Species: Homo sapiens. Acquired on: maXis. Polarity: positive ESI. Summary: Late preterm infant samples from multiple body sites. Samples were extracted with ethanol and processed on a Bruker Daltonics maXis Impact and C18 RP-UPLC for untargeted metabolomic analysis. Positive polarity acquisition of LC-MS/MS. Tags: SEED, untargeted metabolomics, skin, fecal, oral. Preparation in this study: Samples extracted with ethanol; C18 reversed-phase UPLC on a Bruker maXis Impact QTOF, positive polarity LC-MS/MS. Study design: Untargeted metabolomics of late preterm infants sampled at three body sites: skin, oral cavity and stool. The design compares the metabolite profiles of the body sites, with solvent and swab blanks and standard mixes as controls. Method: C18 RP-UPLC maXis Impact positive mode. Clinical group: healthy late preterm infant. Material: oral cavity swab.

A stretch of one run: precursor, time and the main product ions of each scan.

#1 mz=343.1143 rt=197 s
86.1001 <7>; 105.0379 <76>; 106.0402 <8>; 130.1269 <4>; 137.0649 <4>; 140.0528 <10>; 153.0601 <6>; 155.0786 <4>; 163.0809 <57>; 164.0852 <8>; 167.0773 <3>; 171.0700 <4>; 181.0556 <100>; 182.0595 <8>; 185.1726 <6>; 198.1546 <13>; 199.1607 <4>; 225.1189 <9>; 244.1615 <18>; 341.2009 <5>

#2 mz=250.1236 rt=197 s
115.0587 <24>; 116.0659 <17>; 117.0708 <14>; 128.0657 <45>; 129.0740 <93>; 130.0813 <14>; 131.0528 <14>; 131.0901 <43>; 141.0743 <45>; 142.0807 <25>; 143.0873 <13>; 144.0618 <47>; 145.0703 <25>; 155.0641 <22>; 157.0715 <41>; 158.0775 <25>; 159.0862 <100>; 160.0551 <15>; 160.0907 <16>; 161.0644 <30>; 161.1011 <20>; 170.0790 <46>; 171.0478 <16>; 171.0856 <24>; 172.0580 <27>; 173.0645 <25>; 174.0716 <20>; 175.0831 <23>; 186.0735 <14>; 187.0814 <51>; 189.0608 <27>; 189.0976 <16>; 203.0779 <53>; 204.0840 <59>; 205.0885 <14>; 216.0848 <16>

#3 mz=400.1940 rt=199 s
105.0385 <2>; 149.0658 <5>; 157.0791 <2>; 158.0881 <6>; 159.0956 <2>; 167.0745 <2>; 171.0976 <21>; 172.1024 <4>; 195.1548 <3>; 197.0174 <3>; 198.0997 <2>; 213.1469 <3>; 214.1536 <43>; 215.0296 <2>; 215.1546 <5>; 216.1581 <2>; 239.1374 <4>; 241.1991 <4>; 246.1430 <5>; 247.0945 <4>; 251.1402 <2>; 256.1994 <2>; 267.1003 <2>; 279.1493 <2>; 299.1284 <2>; 301.1433 <8>; 302.1487 <2>; 303.1414 <2>; 319.1524 <2>; 336.2301 <26>; 337.2299 <8>; 397.2304 <2>; 400.1956 <100>

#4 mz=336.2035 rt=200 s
86.1002 <71>; 87.1033 <5>; 120.0852 <69>; 121.0877 <7>; 143.1230 <100>; 144.1263 <9>; 149.0648 <5>; 166.0920 <26>; 171.1187 <7>

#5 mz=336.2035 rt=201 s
84.0861 <5>; 86.1004 <83>; 87.1043 <7>; 103.0595 <8>; 105.0372 <15>; 106.0407 <5>; 120.0853 <88>; 121.0862 <8>; 126.0595 <74>; 130.0912 <5>; 131.0512 <5>; 143.0964 <5>; 143.1223 <100>; 144.1265 <6>; 149.0632 <10>; 150.0663 <5>; 151.0726 <9>; 166.0917 <29>; 167.0963 <4>; 169.1018 <6>; 171.1197 <9>; 177.0128 <5>; 179.0054 <6>; 197.0184 <8>; 215.0315 <12>; 252.1023 <4>; 271.1346 <5>; 277.1534 <5>; 281.0884 <4>; 289.1538 <5>; 301.1472 <5>; 317.0712 <6>; 319.0718 <4>; 334.1838 <4>

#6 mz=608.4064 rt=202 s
87.0478 <5>; 89.0634 <55>; 131.0740 <5>; 133.0906 <97>; 134.0935 <5>; 175.1029 <4>; 177.1185 <46>; 178.1205 <4>; 221.1476 <9>; 265.1740 <5>; 267.1661 <100>; 268.1696 <15>; 301.1401 <5>; 365.1468 <16>; 591.3792 <20>; 592.3849 <6>; 608.4074 <8>

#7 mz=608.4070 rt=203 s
89.0633 <29>; 133.0906 <39>; 134.0949 <3>; 177.1181 <21>; 267.1662 <100>; 268.1692 <15>; 365.1504 <17>; 366.1504 <4>; 591.3782 <10>

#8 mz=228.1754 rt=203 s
71.0536 <14>; 81.0744 <14>; 85.0676 <14>; 91.0577 <17>; 93.0736 <27>; 95.0532 <16>; 95.0885 <26>; 97.0681 <33>; 99.0482 <16>; 99.0836 <11>; 105.0383 <11>; 105.0491 <10>; 105.0742 <28>; 107.0904 <33>; 109.0683 <22>; 109.1052 <82>; 110.1083 <10>; 111.0832 <10>; 119.0898 <10>; 121.1046 <20>; 123.0850 <75>; 123.1210 <14>; 125.0993 <21>; 131.0911 <16>; 133.1057 <46>; 134.1096 <9>; 135.0851 <14>; 137.1013 <12>; 147.1230 <9>; 149.0628 <10>; 149.1013 <11>; 149.1374 <18>; 151.1173 <100>; 169.1289 <9>; 173.1383 <16>; 209.1600 <12>

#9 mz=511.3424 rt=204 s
181.0554 <15>; 267.1659 <100>; 268.1695 <15>; 509.2722 <5>

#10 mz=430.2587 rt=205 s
81.0735 <6>; 84.0852 <4>; 99.0475 <4>; 102.0962 <8>; 115.0436 <14>; 123.1212 <16>; 159.0704 <29>; 176.0991 <5>; 216.1305 <100>; 217.1336 <12>; 242.1456 <4>; 301.1435 <4>; 430.2598 <11>

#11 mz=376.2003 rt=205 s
72.0850 <9>; 84.0480 <9>; 103.0593 <5>; 120.0853 <100>; 121.0901 <9>; 131.0551 <4>; 149.0649 <18>; 150.0716 <3>; 155.1248 <3>; 166.0919 <29>; 183.1194 <37>; 198.1584 <4>

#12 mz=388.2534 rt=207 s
70.0697 <9>; 72.0844 <10>; 84.0846 <16>; 86.1004 <5>; 103.0577 <4>; 107.0532 <3>; 120.0850 <100>; 121.0893 <6>; 129.1069 <48>; 130.1105 <4>; 131.0544 <5>; 141.1079 <19>; 149.0659 <6>; 166.0926 <30>; 167.0763 <9>; 169.1033 <32>; 183.1562 <4>; 193.0927 <4>; 195.1200 <5>; 211.1529 <5>; 212.1469 <7>; 224.1845 <5>; 230.1578 <30>; 239.1479 <4>; 244.1650 <4>; 254.1588 <8>; 256.1748 <4>; 265.1667 <4>; 268.1760 <11>; 270.1910 <12>; 282.1941 <4>; 308.2081 <5>; 325.1999 <14>; 325.2334 <10>; 343.2453 <22>; 344.2526 <4>

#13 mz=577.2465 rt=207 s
129.1059 <1>; 163.0824 <1>; 167.0758 <5>; 168.0800 <1>; 169.0826 <1>; 181.0597 <1>; 193.0930 <1>; 233.0854 <1>; 237.1188 <1>; 240.0907 <1>; 243.0923 <1>; 261.1169 <2>; 263.1321 <3>; 264.1365 <1>; 265.1512 <3>; 267.1658 <6>; 268.1671 <1>; 271.0689 <1>; 307.1600 <1>; 337.1167 <11>; 338.1198 <1>; 365.1465 <4>; 366.1547 <1>; 433.1880 <1>; 442.1917 <1>; 442.6981 <1>; 445.1993 <2>; 446.2000 <1>; 464.1500 <1>; 479.1774 <3>; 480.1795 <1>; 497.1887 <1>; 508.2187 <1>; 562.2172 <1>; 574.3002 <1>; 577.2464 <100>

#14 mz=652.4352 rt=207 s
89.0638 <16>; 133.0907 <29>; 177.1186 <14>; 337.1166 <100>; 338.1195 <19>; 339.1237 <3>; 635.4080 <6>; 652.4374 <4>

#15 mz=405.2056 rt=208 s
105.0362 <6>; 107.0534 <3>; 131.0573 <4>; 147.0475 <4>; 149.0661 <7>; 161.0648 <5>; 163.0819 <10>; 167.0763 <100>; 168.0789 <7>; 175.0816 <4>; 179.0774 <4>; 181.0553 <5>; 181.0918 <5>; 187.0830 <5>; 193.0919 <12>; 197.0171 <3>; 219.1083 <5>

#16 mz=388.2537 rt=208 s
70.0688 <12>; 72.0848 <7>; 84.0844 <14>; 86.0997 <4>; 120.0847 <100>; 121.0890 <5>; 129.1067 <57>; 141.1064 <21>; 143.1158 <4>; 149.0641 <13>; 155.1213 <5>; 166.0913 <26>; 169.1032 <36>; 183.1563 <6>; 187.0820 <6>; 194.1302 <4>; 211.1518 <9>; 212.1520 <7>; 214.2008 <5>; 215.0317 <7>; 228.1397 <6>; 230.1575 <29>; 239.1468 <6>; 254.1547 <5>; 256.1778 <7>; 268.1742 <12>; 270.1891 <14>; 281.2026 <5>; 282.1998 <8>; 325.1975 <13>; 325.2385 <9>; 326.1960 <4>; 327.2134 <8>; 343.2437 <23>; 344.2479 <9>; 369.2622 <5>

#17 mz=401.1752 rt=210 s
105.0370 <3>; 149.0650 <5>; 159.0869 <3>; 163.0816 <5>; 167.0762 <15>; 173.0765 <8>; 174.0813 <4>; 205.0931 <3>; 211.1017 <44>; 212.1046 <6>; 217.0953 <10>; 227.0683 <5>; 229.1008 <12>; 231.0966 <5>; 245.0793 <12>; 247.1112 <11>; 249.1024 <7>; 263.0887 <13>; 272.1601 <100>; 273.1649 <8>; 291.1089 <3>; 315.0988 <10>; 330.1208 <5>; 337.1718 <7>; 339.1866 <3>; 355.1822 <7>; 365.1655 <3>; 368.1403 <3>; 373.1951 <4>; 381.1885 <3>; 383.1776 <11>; 399.2188 <3>

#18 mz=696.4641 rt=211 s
87.0479 <6>; 89.0635 <48>; 90.0660 <3>; 131.0756 <12>; 133.0908 <100>; 134.0936 <5>; 175.1033 <5>; 177.1187 <47>; 178.1224 <4>; 181.0557 <3>; 221.1457 <13>; 248.1477 <6>; 265.1761 <6>; 381.2011 <4>; 415.1761 <5>; 509.2206 <4>; 511.2397 <5>; 549.1785 <40>; 550.1813 <9>; 679.4372 <18>; 680.4387 <5>; 696.4649 <18>

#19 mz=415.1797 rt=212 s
171.0381 <4>; 173.0663 <4>; 189.0511 <6>; 209.0568 <6>; 221.1366 <12>; 227.0674 <31>; 245.0785 <97>; 246.0812 <8>; 263.0898 <100>; 264.0929 <8>; 281.1003 <6>; 412.2605 <4>; 415.1819 <10>

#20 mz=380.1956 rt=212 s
149.0647 <4>; 150.0713 <11>; 248.1482 <100>; 249.1523 <14>

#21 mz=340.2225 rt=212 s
89.0625 <14>; 93.0763 <5>; 95.0518 <8>; 97.0690 <5>; 99.0493 <7>; 105.0374 <100>; 107.0554 <6>; 107.0917 <5>; 109.0743 <6>; 111.0817 <5>; 125.1006 <6>; 133.0894 <6>; 147.0518 <5>; 149.0624 <5>; 153.0262 <5>; 153.0658 <6>; 154.0570 <5>; 162.0722 <6>; 163.0811 <92>; 164.0823 <6>; 165.0943 <6>; 169.0790 <18>; 181.0553 <17>; 209.0868 <5>; 215.0262 <6>; 227.0698 <11>; 234.0975 <5>; 245.0807 <8>; 263.0896 <9>; 267.1687 <29>; 268.1688 <5>; 283.1731 <5>; 311.0992 <5>; 321.2251 <8>; 338.1201 <14>; 338.2170 <6>

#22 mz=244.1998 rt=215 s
95.0901 <7>; 105.0748 <5>; 107.0886 <5>; 109.1058 <4>; 124.1155 <5>; 131.0905 <4>; 133.1051 <3>; 138.1338 <4>; 142.1288 <35>; 149.1028 <5>; 156.1438 <21>; 170.1946 <3>; 180.1819 <7>; 182.1629 <3>; 198.1929 <100>; 199.1937 <14>

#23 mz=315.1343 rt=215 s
105.0378 <30>; 107.0532 <100>; 108.0570 <6>; 121.0689 <4>; 133.0698 <21>; 145.0711 <6>; 147.0862 <12>; 149.0652 <82>; 150.0693 <8>; 161.1042 <3>; 187.1183 <6>

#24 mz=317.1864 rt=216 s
105.0378 <28>; 107.0534 <100>; 108.0566 <8>; 121.0700 <3>; 133.0692 <25>; 145.0706 <7>; 147.0856 <10>; 149.0655 <73>; 150.0687 <9>; 161.1025 <4>; 187.1190 <7>

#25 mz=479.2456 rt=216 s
107.0533 <100>; 108.0569 <7>; 121.0686 <3>; 133.0700 <26>; 145.0709 <5>; 147.0863 <15>; 149.0660 <8>; 161.1025 <7>; 173.0663 <5>; 187.1192 <30>; 188.1224 <4>; 281.1656 <18>; 282.1685 <3>

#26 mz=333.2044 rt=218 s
105.0381 <10>; 147.0966 <7>; 149.0653 <33>; 150.0687 <3>; 157.0807 <5>; 159.0851 <3>; 174.1090 <100>; 175.1122 <11>; 176.1252 <4>; 242.1751 <7>; 287.1974 <8>; 333.2057 <6>

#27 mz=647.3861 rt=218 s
86.1004 <53>; 132.1069 <5>; 149.0652 <6>; 157.0672 <7>; 173.1348 <52>; 175.0786 <13>; 183.1198 <12>; 201.1307 <63>; 202.1336 <8>; 203.0738 <40>; 245.1942 <18>; 270.1546 <6>; 271.1388 <7>; 288.1646 <10>; 296.2081 <8>; 298.1517 <13>; 316.1620 <52>; 317.1657 <8>; 332.2295 <12>; 337.1174 <71>; 338.1199 <6>; 358.1769 <4>; 367.1750 <9>; 375.2010 <4>; 385.1861 <100>; 386.1884 <18>; 403.1973 <58>; 404.1996 <13>; 470.2789 <11>; 471.2680 <5>; 488.2910 <11>; 498.2751 <29>; 499.2778 <8>; 516.2873 <15>; 517.2897 <4>; 647.3856 <5>

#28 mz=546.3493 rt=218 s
70.0695 <9>; 86.0999 <6>; 126.0597 <4>; 141.1077 <32>; 143.1233 <11>; 166.0920 <8>; 169.1036 <100>; 170.1066 <10>; 171.1194 <14>; 181.0563 <3>; 183.1559 <20>; 211.1516 <43>; 212.1550 <7>; 233.1227 <3>; 240.1802 <9>; 265.1646 <25>; 266.1689 <4>; 268.1761 <60>; 269.1779 <8>; 282.1917 <47>; 283.1955 <9>; 337.1172 <25>; 338.1227 <5>; 353.2680 <13>; 381.2648 <16>; 382.2685 <5>; 433.2603 <41>; 434.2638 <11>; 546.3497 <28>

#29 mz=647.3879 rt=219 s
86.1006 <57>; 87.1015 <4>; 132.1089 <5>; 149.0668 <12>; 157.0664 <9>; 173.1357 <48>; 174.1393 <4>; 175.0792 <13>; 183.1202 <11>; 201.1315 <53>; 202.1349 <7>; 203.0747 <43>; 245.1961 <15>; 270.1562 <6>; 271.1415 <8>; 272.0996 <4>; 288.1685 <10>; 296.2090 <5>; 298.1513 <12>; 316.1639 <45>; 317.1674 <7>; 332.2320 <10>; 335.1940 <7>; 337.1182 <100>; 338.1219 <7>; 367.1762 <9>; 384.2265 <4>; 385.1877 <80>; 386.1900 <15>; 403.1992 <49>; 404.2006 <11>; 470.2805 <9>; 488.2943 <10>; 498.2771 <20>; 499.2779 <4>; 516.2875 <12>

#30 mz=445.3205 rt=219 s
86.1006 <26>; 132.1073 <3>; 173.1359 <43>; 174.1382 <3>; 183.1210 <7>; 201.1318 <16>; 233.0880 <100>; 233.1234 <5>; 234.0907 <14>; 245.1968 <10>; 296.2090 <3>
